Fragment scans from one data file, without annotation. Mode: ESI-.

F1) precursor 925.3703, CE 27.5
67.019:4 71.014:3 93.034:25 111.045:5 137.024:5 155.035:5 173.045:100 183.102:8 357.155:50

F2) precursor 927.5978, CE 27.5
117.035:22 145.029:93 163.040:3 293.212:9 633.378:100 634.382:14

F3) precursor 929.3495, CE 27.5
71.014:6 101.024:4 201.113:5 345.155:4 363.166:100 364.169:6

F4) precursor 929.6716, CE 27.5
279.232:27 405.314:7 407.331:8 441.337:9 451.321:33 453.337:100 454.340:10 485.365:57 486.369:5 497.327:7

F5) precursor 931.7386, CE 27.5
471.347:100 472.351:10

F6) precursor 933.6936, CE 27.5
455.352:100 456.356:11 933.694:87

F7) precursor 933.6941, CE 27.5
455.352:100 456.356:11 933.694:87

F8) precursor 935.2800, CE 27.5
85.029:8 161.024:4 191.056:100 353.087:10

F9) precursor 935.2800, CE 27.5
85.029:8 161.024:4 191.056:100 353.087:10

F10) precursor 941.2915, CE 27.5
151.003:7 183.102:37 243.029:5 255.029:14 271.024:29 300.027:62 301.034:24 331.139:21 609.145:100 610.148:11

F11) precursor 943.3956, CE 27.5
113.024:5 133.029:20 134.037:5 135.045:70 161.024:50 179.035:100 487.145:16 651.192:11 652.200:30 781.365:8

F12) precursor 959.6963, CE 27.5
76.988:10 407.331:100 408.335:10 409.349:22 427.358:17 453.337:43 469.331:29 471.347:94 472.350:10 487.343:45

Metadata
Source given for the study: Osmanthus fragrans
Acquired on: Q Exactive
Project: Reference metabolome of Osmanthus fragrans, several tissues, redundant spectra removed
